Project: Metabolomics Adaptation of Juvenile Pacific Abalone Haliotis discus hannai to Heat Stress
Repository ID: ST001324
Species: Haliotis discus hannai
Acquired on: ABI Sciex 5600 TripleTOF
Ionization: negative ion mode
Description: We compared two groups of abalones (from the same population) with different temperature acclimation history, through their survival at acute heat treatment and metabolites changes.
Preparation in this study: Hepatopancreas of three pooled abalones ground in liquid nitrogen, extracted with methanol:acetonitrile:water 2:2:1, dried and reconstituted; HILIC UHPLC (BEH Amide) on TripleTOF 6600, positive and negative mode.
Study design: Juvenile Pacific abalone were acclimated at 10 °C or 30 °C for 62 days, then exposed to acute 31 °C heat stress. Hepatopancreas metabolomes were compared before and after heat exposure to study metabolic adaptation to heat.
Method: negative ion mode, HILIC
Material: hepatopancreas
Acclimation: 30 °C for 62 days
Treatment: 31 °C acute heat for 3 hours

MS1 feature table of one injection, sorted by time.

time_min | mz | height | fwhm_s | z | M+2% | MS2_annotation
0.99 | 230.060 | 1.9e4 | 9 | 1 | - |
1.00 | 124.013 | 2.5e4 | 9 | - | - |
1.00 | 296.074 | 2.2e4 | 6 | - | - |
1.01 | 194.023 | 1.6e6 | 10 | 1 | 4 |
1.01 | 311.201 | 8.3e4 | 5 | 1 | - |
1.01 | 295.054 | 2.8e4 | 6 | - | - |
1.03 | 129.062 | 2.6e6 | 6 | 1 | 1 |
1.04 | 242.061 | 1.8e5 | 14 | - | - |
1.04 | 101.065 | 2.6e4 | 6 | 1 | - |
1.04 | 663.352 | 1.8e4 | 5 | 1 | 14 |
1.06 | 569.261 | 1.7e4 | 9 | 1 | 35 |
1.07 | 276.105 | 5.8e4 | 16 | 1 | - |
1.07 | 177.042 | 2.6e4 | 8 | 1 | - |
1.07 | 243.058 | 2.6e4 | 10 | - | - |
1.07 | 319.243 | 1.7e4 | 7 | 1 | - |
1.08 | 533.283 | 3.5e5 | 8 | 1 | 7 |
1.08 | 150.030 | 6.1e4 | 7 | 1 | - |
1.08 | 1067.577 | 4.7e4 | 7 | 1 | 27 |
1.08 | 210.018 | 3.1e4 | 6 | - | - |
1.11 | 173.029 | 2.3e5 | 9 | 1 | - |
1.12 | 587.260 | 9.9e4 | 8 | 1 | 8 |
1.12 | 113.004 | 1.9e4 | 10 | - | - |
1.13 | 329.036 | 4.0e4 | 8 | 1 | 5 |
1.15 | 421.243 | 1.9e4 | 6 | 1 | 29 |
1.18 | 99.013 | 1.7e5 | 15 | - | - |
1.18 | 335.240 | 3.6e4 | 8 | 1 | - |
1.18 | 124.977 | 2.4e4 | 12 | - | - |
1.19 | 147.019 | 1.6e5 | 14 | 1 | 5 |
1.19 | 333.223 | 2.9e4 | 14 | 1 | - |
1.20 | 218.024 | 1.8e4 | 9 | 1 | - |
1.22 | 208.075 | 1.7e5 | 11 | 1 | 4 |
1.22 | 311.201 | 6.5e4 | 6 | 1 | - |
1.25 | 204.134 | 3.1e4 | 7 | 1 | - |
1.25 | 123.985 | 1.7e4 | 56 | - | - |
1.26 | 234.031 | 6.7e4 | 8 | 1 | - |
1.26 | 232.040 | 4.1e4 | 10 | 1 | - |
1.28 | 125.042 | 6.2e4 | 7 | 1 | - |
1.30 | 243.031 | 2.4e5 | 6 | 1 | 4 |
1.32 | 366.214 | 1.9e4 | 7 | 1 | 6 |
1.34 | 147.037 | 5.6e4 | 3 | - | - |
1.35 | 159.037 | 5.9e4 | 11 | 1 | 2 |
1.35 | 124.977 | 3.2e4 | 40 | - | - |
1.36 | 94.986 | 1.0e5 | 62 | - | - |
1.38 | 61.992 | 2.7e5 | 56 | - | - |
1.38 | 79.961 | 2.7e5 | 62 | - | - |
1.39 | 245.115 | 1.8e4 | 7 | 1 | - |
1.39 | 180.006 | 1.8e4 | 11 | - | - |
1.40 | 207.018 | 2.9e4 | 10 | - | - |
1.40 | 283.279 | 2.1e4 | 64 | - | - |
1.41 | 586.248 | 6.4e4 | 17 | - | - |
1.41 | 535.263 | 2.7e4 | 8 | 1 | - |
1.42 | 116.934 | 2.6e4 | 72 | - | - |
1.42 | 311.184 | 2.1e4 | 31 | - | - |
1.42 | 127.010 | 1.8e4 | 7 | - | - |
1.45 | 585.246 | 1.8e5 | 16 | - | - |
1.45 | 237.013 | 3.2e4 | 14 | - | - |
1.46 | 122.982 | 8.9e5 | 57 | - | - |
1.46 | 111.026 | 6.0e5 | 6 | - | - |
1.46 | 140.993 | 5.3e4 | 66 | - | - |
1.46 | 266.062 | 3.5e4 | 15 | 1 | 7 |
1.47 | 111.952 | 6.9e4 | 66 | - | - |
1.47 | 421.062 | 2.1e4 | 20 | 1 | 7 |
1.48 | 136.015 | 3.6e5 | 7 | 1 | 4 |
1.48 | 80.969 | 3.2e4 | 8 | - | - |
1.49 | 163.026 | 2.3e5 | 7 | 1 | 4 |
1.52 | 226.032 | 6.6e4 | 9 | 1 | 9 |
1.53 | 1067.576 | 4.0e4 | 4 | 1 | 30 |
1.54 | 533.283 | 4.3e5 | 4 | 1 | 6 |
1.54 | 280.977 | 3.0e4 | 61 | - | - |
1.59 | 351.235 | 5.9e4 | 7 | 1 | - |
1.61 | 315.213 | 4.0e4 | 4 | 1 | - |
1.61 | 333.224 | 3.6e4 | 7 | 1 | - |
1.63 | 587.259 | 1.4e5 | 6 | 1 | - |
1.64 | 353.251 | 7.8e4 | 14 | 1 | - |
1.64 | 134.054 | 2.2e4 | 8 | - | - |
1.66 | 236.035 | 5.4e4 | 9 | - | - |
1.66 | 589.242 | 4.1e4 | 7 | 1 | 11 |
1.68 | 241.095 | 1.8e5 | 5 | 1 | - |
1.68 | 277.073 | 3.3e4 | 5 | 1 | 31 |
1.68 | 192.043 | 2.3e4 | 9 | 1 | - |
1.70 | 201.160 | 1.1e5 | 5 | 1 | 1 |
1.70 | 101.065 | 6.5e4 | 4 | 1 | - |
1.70 | 535.262 | 2.3e4 | 4 | 1 | 10 |
1.72 | 585.246 | 3.1e5 | 6 | 1 | - |
1.72 | 315.212 | 3.9e4 | 4 | 1 | - |
1.75 | 337.254 | 1.9e4 | 8 | 1 | - |
1.76 | 218.024 | 2.9e4 | 10 | - | - |
1.79 | 313.197 | 4.6e4 | 4 | 1 | - |
1.79 | 331.208 | 4.4e4 | 5 | 1 | - |
1.80 | 179.044 | 1.3e5 | 10 | 1 | - |
1.80 | 76.973 | 3.8e4 | 35 | - | - |
1.80 | 107.055 | 2.4e4 | 10 | - | - |
1.81 | 587.225 | 9.2e4 | 13 | 1 | - |
1.81 | 165.063 | 3.7e4 | 8 | 1 | - |
1.81 | 122.043 | 3.7e4 | 7 | - | - |
1.81 | 167.043 | 2.9e4 | 8 | 1 | - |
1.81 | 248.092 | 2.6e4 | 8 | 2 | - |
1.81 | 190.027 | 2.5e4 | 7 | - | - |
1.81 | 121.035 | 1.8e4 | 17 | - | - |
1.85 | 589.239 | 5.2e4 | 6 | 1 | 8 |
1.88 | 220.040 | 4.8e4 | 7 | 1 | - |
1.88 | 171.005 | 3.4e4 | 8 | 1 | - |
1.88 | 263.057 | 2.8e4 | 4 | 1 | 31 |
1.90 | 227.079 | 1.6e5 | 4 | 1 | - |
1.90 | 404.195 | 2.9e4 | 9 | 1 | - |
1.90 | 111.025 | 2.9e4 | 4 | - | - |
1.91 | 580.415 | 3.2e4 | 4 | 1 | - |
1.93 | 403.111 | 2.5e4 | 10 | - | - |
1.95 | 578.399 | 2.0e4 | 3 | 1 | - |
1.97 | 353.250 | 6.9e4 | 9 | 1 | - |
2.00 | 180.042 | 2.2e5 | 7 | 1 | 4 |
2.00 | 243.030 | 3.6e4 | 15 | 1 | 6 |
2.00 | 864.622 | 3.6e4 | 4 | 1 | 78 |
2.01 | 841.595 | 2.9e4 | 6 | 1 | 35 |
2.02 | 838.605 | 1.5e5 | 4 | 1 | 47 |
2.02 | 325.218 | 4.6e4 | 7 | 1 | - |
2.03 | 137.993 | 1.2e5 | 26 | - | - |
2.03 | 327.234 | 4.4e4 | 8 | 1 | - |
2.03 | 329.250 | 2.5e4 | 7 | 1 | - |
2.03 | 131.077 | 1.7e4 | 9 | 1 | - |
2.04 | 140.017 | 2.6e4 | 5 | - | - |
2.04 | 148.047 | 2.4e4 | 7 | - | - |
2.04 | 764.564 | 2.1e4 | 5 | 1 | - |
2.06 | 810.573 | 4.1e4 | 4 | 1 | - |
2.06 | 762.548 | 2.1e4 | 4 | 1 | - |
2.07 | 812.585 | 4.6e4 | 4 | - | - |
2.08 | 736.532 | 2.8e4 | 3 | 1 | - |
2.09 | 273.069 | 5.9e4 | 9 | 1 | 5 |
2.12 | 87.013 | 1.8e4 | 10 | - | - |
2.13 | 483.299 | 1.5e7 | 4 | 1 | 2 |
2.13 | 967.605 | 1.6e5 | 3 | 1 | 21 |
2.13 | 509.312 | 1.0e5 | 4 | 1 | - |
2.13 | 607.289 | 5.1e4 | 4 | 1 | 13 |
2.13 | 481.799 | 2.1e4 | 5 | 1 | - |
2.13 | 841.623 | 1.9e4 | 6 | - | - |
2.13 | 864.626 | 1.9e4 | 3 | 1 | - |
2.13 | 311.184 | 1.8e4 | 28 | - | - |
2.14 | 838.605 | 7.7e4 | 4 | 1 | - |
2.17 | 205.039 | 6.9e4 | 38 | - | - |
2.17 | 812.589 | 3.3e4 | 4 | 1 | - |
2.17 | 487.330 | 2.6e4 | 20 | - | - |
2.17 | 810.572 | 2.6e4 | 4 | 1 | - |
2.18 | 514.351 | 2.8e4 | 23 | - | - |
2.18 | 248.091 | 2.3e4 | 3 | 2 | - |
2.18 | 481.280 | 2.1e4 | 4 | - | - |
2.18 | 469.280 | 1.8e4 | 13 | - | - |
2.19 | 220.039 | 3.9e4 | 11 | 1 | - |
2.20 | 736.530 | 2.5e4 | 4 | 1 | - |
2.21 | 225.172 | 2.7e4 | 51 | - | - |
2.29 | 353.251 | 1.2e5 | 7 | 1 | 4 |
2.30 | 215.034 | 4.6e4 | 15 | - | - |
2.30 | 257.090 | 3.4e4 | 4 | - | - |
2.32 | 509.315 | 8.0e4 | 3 | 1 | - |
2.33 | 483.299 | 1.0e7 | 3 | 1 | 3 |
2.33 | 967.606 | 3.3e5 | 3 | 1 | 14 |
2.33 | 607.290 | 8.4e4 | 3 | 1 | 11 |
2.33 | 989.588 | 4.1e4 | 3 | - | - |
2.33 | 622.299 | 3.7e4 | 4 | 1 | 14 |
2.33 | 583.231 | 2.2e4 | 3 | 1 | - |
2.34 | 505.280 | 1.7e4 | 6 | - | - |
2.34 | 565.308 | 1.7e4 | 5 | 1 | 12 |
2.36 | 351.235 | 8.7e4 | 11 | 1 | - |
2.36 | 575.341 | 3.4e4 | 26 | 1 | 14 |
2.37 | 481.281 | 1.7e4 | 3 | 1 | - |
2.38 | 224.035 | 3.9e4 | 22 | - | - |
2.43 | 150.038 | 2.4e4 | 3 | - | - |
2.46 | 483.298 | 2.5e6 | 3 | 1 | 3 |
2.46 | 967.603 | 3.4e4 | 2 | 1 | - |
2.46 | 509.313 | 3.4e4 | 3 | 1 | - |
2.47 | 343.038 | 4.7e4 | 4 | 1 | 7 |
2.47 | 406.036 | 2.8e4 | 4 | 1 | 5 |
2.47 | 379.015 | 2.6e4 | 4 | 1 | 48 |
2.47 | 467.024 | 1.9e4 | 4 | 1 | - |
2.48 | 232.040 | 1.7e4 | 5 | 1 | - |
2.51 | 309.296 | 1.9e4 | 4 | 1 | - |
2.53 | 134.053 | 9.6e4 | 4 | 1 | - |
2.53 | 514.352 | 4.1e4 | 6 | 1 | 5 |
2.53 | 303.248 | 2.0e4 | 5 | 1 | - |
2.55 | 281.263 | 2.3e4 | 4 | 1 | - |
2.55 | 301.232 | 1.7e4 | 4 | 1 | - |
2.56 | 306.073 | 7.5e4 | 3 | 1 | - |
2.58 | 243.075 | 2.4e6 | 3 | 1 | 2 |
2.58 | 487.157 | 2.4e5 | 3 | 1 | 5 |
2.58 | 200.066 | 1.3e5 | 3 | 1 | - |
2.58 | 111.025 | 1.2e5 | 4 | - | - |
2.58 | 367.064 | 4.0e4 | 7 | - | - |
2.58 | 303.099 | 3.2e4 | 3 | 1 | - |
2.58 | 509.141 | 2.6e4 | 3 | 1 | - |
2.58 | 110.030 | 2.2e4 | 3 | - | - |
2.58 | 152.043 | 2.2e4 | 3 | - | - |
2.58 | 153.038 | 1.9e4 | 4 | - | - |
2.60 | 279.054 | 1.1e6 | 6 | 1 | 26 |
2.60 | 255.245 | 4.9e4 | 5 | 1 | 2 |
2.63 | 134.901 | 2.9e4 | 7 | - | - |
2.64 | 487.329 | 8.7e4 | 13 | 1 | 31 |
2.66 | 277.170 | 2.8e4 | 3 | 1 | - |
2.67 | 135.038 | 9.0e5 | 4 | 1 | - |
2.67 | 92.030 | 6.0e4 | 4 | 1 | - |
2.67 | 124.997 | 4.6e4 | 15 | - | - |
2.69 | 240.056 | 7.4e4 | 3 | 1 | 32 |
2.69 | 266.102 | 3.7e4 | 3 | - | - |
2.69 | 134.053 | 3.5e4 | 5 | - | - |
2.69 | 326.127 | 2.3e4 | 3 | - | - |
2.69 | 206.023 | 2.0e4 | 11 | 1 | - |
2.69 | 311.117 | 1.7e4 | 4 | 1 | 33 |
2.70 | 302.082 | 1.1e6 | 3 | 1 | 30 |
2.70 | 342.257 | 5.6e4 | 3 | 1 | - |
2.70 | 321.111 | 2.9e4 | 3 | 1 | 16 |
2.70 | 378.235 | 2.6e4 | 3 | 1 | 31 |
2.72 | 584.379 | 1.1e5 | 3 | 1 | 33 |
2.72 | 325.218 | 3.3e4 | 7 | - | - |
2.72 | 286.121 | 1.9e4 | 5 | 1 | - |
2.72 | 267.086 | 1.7e4 | 5 | 1 | - |
2.73 | 608.366 | 6.7e4 | 3 | 1 | - |
2.73 | 630.410 | 3.3e4 | 3 | 1 | - |
2.73 | 582.362 | 2.5e4 | 3 | - | - |
2.73 | 236.104 | 2.4e4 | 3 | 1 | - |
2.74 | 604.350 | 8.7e5 | 3 | 1 | - |
2.74 | 628.395 | 1.2e5 | 3 | 1 | - |
2.75 | 580.332 | 4.3e5 | 3 | 1 | - |
2.75 | 602.378 | 1.8e5 | 3 | 1 | - |
2.75 | 408.180 | 5.1e4 | 3 | 1 | 8 |
2.75 | 554.353 | 5.0e4 | 3 | 1 | - |
2.75 | 1147.709 | 2.7e4 | 3 | 1 | - |
2.75 | 407.245 | 1.8e4 | 17 | - | - |
2.76 | 528.336 | 1.3e5 | 3 | 1 | - |
2.76 | 1121.688 | 3.1e4 | 3 | 1 | 43 |
2.78 | 1119.676 | 3.6e4 | 3 | - | - |
2.78 | 590.336 | 2.6e4 | 3 | - | - |
2.79 | 576.316 | 2.3e6 | 3 | 1 | - |
2.79 | 556.346 | 6.1e5 | 3 | 1 | 32 |
2.79 | 600.361 | 3.0e5 | 3 | 1 | - |
2.79 | 526.320 | 2.0e5 | 3 | 1 | - |
2.79 | 506.351 | 5.8e4 | 3 | 1 | 8 |
2.79 | 405.247 | 4.9e4 | 15 | 1 | - |
2.79 | 1117.661 | 4.6e4 | 3 | 1 | - |
2.79 | 1097.692 | 3.3e4 | 3 | 1 | 49 |
2.80 | 514.311 | 1.5e5 | 3 | 1 | - |
2.80 | 532.365 | 1.3e5 | 4 | 1 | - |
2.81 | 490.355 | 6.8e4 | 3 | 1 | - |
2.82 | 554.331 | 4.2e5 | 2 | 1 | - |
2.82 | 530.331 | 1.3e5 | 4 | 1 | - |
2.82 | 504.336 | 3.4e4 | 3 | - | - |
2.82 | 542.329 | 1.8e4 | 3 | 1 | 35 |
2.84 | 552.312 | 5.2e5 | 2 | 1 | - |
2.84 | 464.337 | 1.3e5 | 3 | 1 | - |
2.84 | 584.378 | 6.6e4 | 3 | 1 | 33 |
2.85 | 251.091 | 6.7e5 | 3 | 1 | 1 |
2.85 | 550.301 | 3.9e5 | 3 | 1 | - |
2.85 | 604.349 | 1.6e5 | 3 | 1 | - |
2.85 | 526.321 | 1.3e5 | 3 | 1 | - |
2.85 | 287.069 | 5.7e4 | 3 | 1 | 32 |
2.85 | 574.345 | 3.9e4 | 3 | 1 | - |
2.85 | 529.319 | 2.9e4 | 2 | - | - |
2.86 | 500.304 | 1.4e6 | 3 | 1 | - |
2.86 | 578.331 | 3.1e5 | 2 | 1 | 37 |
2.86 | 201.036 | 4.4e4 | 5 | - | - |
2.86 | 158.028 | 4.1e4 | 5 | - | - |
2.86 | 516.313 | 3.5e4 | 3 | 1 | 35 |
2.86 | 450.321 | 3.4e4 | 3 | 1 | - |
2.86 | 582.361 | 3.3e4 | 3 | 1 | - |
2.86 | 602.376 | 3.1e4 | 3 | 1 | - |
2.86 | 115.020 | 2.5e4 | 5 | - | - |
2.86 | 1001.615 | 1.9e4 | 3 | 1 | - |
2.86 | 325.133 | 1.8e4 | 5 | 1 | 27 |
2.88 | 263.153 | 1.9e4 | 3 | 1 | - |
2.88 | 243.183 | 1.9e4 | 3 | 1 | - |
2.89 | 498.289 | 1.7e6 | 3 | 1 | - |
2.89 | 576.316 | 5.8e5 | 3 | 1 | - |
2.89 | 164.066 | 1.2e5 | 3 | 1 | - |
2.89 | 600.363 | 4.9e4 | 3 | 1 | - |
2.89 | 243.030 | 3.3e4 | 13 | - | - |
2.89 | 1039.636 | 2.4e4 | 3 | 1 | 80 |
2.89 | 202.119 | 2.3e4 | 3 | - | - |
2.90 | 556.346 | 4.4e5 | 3 | 1 | 30 |
2.90 | 157.044 | 2.0e5 | 3 | - | - |
2.90 | 436.306 | 6.2e4 | 3 | - | - |
2.90 | 506.352 | 4.3e4 | 3 | 1 | 8 |
2.90 | 114.036 | 4.1e4 | 3 | - | - |
2.90 | 478.318 | 3.5e4 | 4 | - | - |
2.90 | 1019.665 | 1.8e4 | 3 | 1 | - |
2.91 | 502.297 | 4.5e5 | 3 | 1 | 29 |
2.91 | 452.300 | 6.1e4 | 3 | 1 | - |
2.92 | 252.064 | 5.6e4 | 4 | 1 | - | C10H13F3NOS-
2.93 | 530.330 | 2.0e6 | 3 | 1 | 31 |
2.93 | 480.335 | 2.1e5 | 3 | 1 | - |
2.93 | 1025.688 | 4.3e4 | 3 | 1 | - |
2.93 | 476.300 | 2.9e4 | 4 | 1 | - |
2.94 | 552.312 | 1.6e5 | 3 | 1 | - |
2.94 | 474.287 | 4.2e4 | 3 | 1 | - |
2.95 | 550.300 | 1.1e5 | 3 | 1 | - |
2.95 | 528.313 | 8.8e4 | 3 | 1 | - |
2.95 | 237.102 | 7.7e4 | 3 | 1 | - |
2.95 | 472.272 | 2.4e4 | 3 | - | - |
2.96 | 516.313 | 1.0e5 | 3 | 1 | 34 |
2.96 | 162.050 | 3.5e4 | 3 | - | - |
2.96 | 283.132 | 3.0e4 | 3 | - | - |
2.97 | 500.304 | 3.2e5 | 3 | 1 | 52 |
2.97 | 181.059 | 4.1e4 | 2 | 1 | - |
2.97 | 277.134 | 1.7e4 | 3 | - | - |
2.98 | 196.039 | 1.0e6 | 3 | 1 | - |
2.98 | 166.027 | 7.2e5 | 2 | 1 | 3 |
2.98 | 178.026 | 2.1e5 | 2 | 1 | 4 |
2.98 | 106.985 | 3.3e4 | 3 | - | - |
3.00 | 152.010 | 8.5e5 | 2 | 1 | 3 |
3.00 | 498.289 | 3.3e5 | 3 | 1 | - |
3.00 | 504.295 | 4.9e4 | 2 | - | - |
3.01 | 526.341 | 6.6e5 | 3 | 1 | - |
3.01 | 333.128 | 5.8e4 | 3 | 1 | 6 |
3.01 | 487.330 | 4.8e4 | 9 | 1 | 33 |
3.02 | 478.317 | 2.4e5 | 3 | 1 | - |
3.02 | 98.029 | 1.8e4 | 13 | 1 | - |
3.04 | 139.992 | 2.2e5 | 3 | - | - |
3.04 | 302.974 | 3.7e4 | 3 | - | - |
3.05 | 452.301 | 2.4e5 | 3 | 1 | 3 |
3.05 | 474.286 | 2.0e4 | 3 | 1 | - |
3.12 | 424.269 | 4.6e4 | 3 | 1 | - |
3.12 | 190.064 | 1.9e4 | 3 | - | - |
3.19 | 217.014 | 6.9e4 | 24 | 1 | 2 |
3.19 | 201.036 | 2.2e4 | 37 | 1 | 14 |
3.33 | 255.101 | 5.5e4 | 3 | 1 | 1 |
3.33 | 375.150 | 4.3e4 | 3 | 1 | 3 |
3.34 | 61.991 | 2.2e4 | 22 | - | - |
3.35 | 514.351 | 2.6e4 | 17 | - | - |
3.41 | 267.088 | 2.5e6 | 4 | 1 | 1 |
3.41 | 151.034 | 6.9e4 | 5 | - | - |
3.41 | 135.037 | 4.4e4 | 3 | - | - |
3.41 | 557.166 | 2.9e4 | 3 | 1 | 7 |
3.41 | 330.085 | 2.4e4 | 3 | - | - |
3.41 | 303.066 | 2.2e4 | 3 | 1 | 37 |
3.42 | 535.182 | 1.7e5 | 3 | 1 | 5 |
3.44 | 122.030 | 9.4e4 | 3 | - | - |
3.44 | 168.041 | 5.8e4 | 3 | 1 | - |
3.44 | 78.039 | 4.0e4 | 3 | 1 | - |
3.53 | 325.124 | 4.1e4 | 4 | 1 | - |
3.53 | 155.009 | 2.8e4 | 4 | 1 | - |
3.53 | 196.074 | 1.9e4 | 3 | 1 | 5 |
3.54 | 254.048 | 1.2e5 | 3 | 1 | 3 |
3.54 | 150.049 | 2.6e4 | 3 | - | - |
3.57 | 354.169 | 4.3e4 | 4 | 1 | 3 |
3.57 | 327.150 | 3.7e4 | 4 | 1 | 31 |
3.57 | 291.171 | 2.0e4 | 4 | - | - |
3.57 | 570.315 | 2.0e4 | 3 | 1 | 26 |
3.58 | 575.360 | 2.2e5 | 3 | 1 | 5 |
3.58 | 544.296 | 9.5e4 | 3 | 1 | 5 |
3.59 | 371.249 | 6.0e4 | 3 | 1 | 2 |
3.59 | 266.104 | 4.4e4 | 3 | - | - |
3.61 | 542.281 | 6.3e4 | 3 | 1 | - |
3.63 | 254.048 | 8.4e4 | 3 | - | - |
3.64 | 89.029 | 2.6e5 | 5 | 1 | - |
3.64 | 187.052 | 2.1e5 | 4 | 1 | 1 |
3.64 | 186.055 | 4.1e4 | 4 | - | - |
3.68 | 619.323 | 1.0e6 | 3 | 1 | 5 |
3.70 | 152.046 | 4.5e5 | 3 | 1 | 4 |
3.70 | 273.123 | 3.3e4 | 3 | 1 | - |
3.70 | 79.961 | 2.0e4 | 3 | - | - |
3.71 | 198.043 | 1.1e5 | 3 | 1 | 35 |
3.71 | 327.082 | 3.0e4 | 3 | 1 | - |
3.71 | 604.407 | 2.8e4 | 3 | 1 | 11 |
3.71 | 547.245 | 2.5e4 | 4 | 1 | 11 |
3.71 | 542.281 | 2.3e4 | 3 | 1 | - |
3.72 | 617.307 | 2.7e5 | 3 | 1 | - |
3.72 | 231.146 | 1.8e4 | 4 | 1 | - |
3.78 | 242.090 | 2.9e4 | 4 | 1 | 2 |
3.80 | 619.323 | 2.5e5 | 3 | 1 | 6 |
3.81 | 599.351 | 4.6e4 | 3 | 1 | - |
3.83 | 189.050 | 1.9e5 | 3 | 1 | 1 |
3.83 | 617.305 | 6.3e4 | 3 | 1 | - |
3.83 | 129.025 | 2.3e4 | 3 | 1 | - |
3.84 | 597.336 | 4.6e4 | 3 | 1 | - |
3.87 | 571.319 | 2.1e4 | 2 | 1 | 6 |
3.89 | 514.351 | 3.6e4 | 22 | - | - |
3.95 | 182.058 | 5.4e4 | 3 | 1 | 4 |
3.97 | 164.081 | 1.5e5 | 3 | 1 | 1 |
3.97 | 457.191 | 3.1e4 | 7 | 1 | 4 |
3.97 | 147.052 | 2.0e4 | 3 | 1 | - |
3.98 | 203.093 | 5.2e4 | 3 | 1 | - |
4.02 | 707.410 | 1.7e4 | 3 | 1 | 8 |
4.08 | 130.094 | 3.5e5 | 4 | 1 | - |
4.08 | 256.073 | 1.2e5 | 4 | 1 | 29 |
4.08 | 220.094 | 6.3e4 | 4 | - | - |
4.08 | 61.992 | 4.7e4 | 20 | - | - |
4.08 | 183.025 | 3.3e4 | 4 | 1 | - |
4.09 | 119.040 | 1.9e4 | 4 | 1 | - |
4.10 | 282.099 | 3.3e5 | 3 | - | - |
4.18 | 359.131 | 4.1e4 | 3 | 1 | - |
4.19 | 138.030 | 5.0e5 | 3 | 1 | 4 |
4.19 | 590.390 | 4.2e4 | 2 | 1 | 8 |
4.19 | 166.045 | 1.8e4 | 3 | - | - |
4.20 | 79.961 | 3.3e4 | 3 | - | - |
4.20 | 217.130 | 2.4e4 | 3 | 1 | - |
4.21 | 89.028 | 1.7e4 | 7 | 1 | - |
4.22 | 176.102 | 1.2e5 | 5 | 1 | - |
4.22 | 878.616 | 3.5e4 | 3 | 1 | - |
4.22 | 761.529 | 2.5e4 | 3 | 1 | - |
4.22 | 293.187 | 2.5e4 | 3 | - | - |
4.22 | 527.357 | 2.0e4 | 4 | 1 | - |
4.23 | 164.080 | 2.8e4 | 6 | 1 | - |
4.24 | 335.082 | 2.0e4 | 3 | 1 | - |
4.26 | 130.093 | 8.3e5 | 3 | 1 | - |
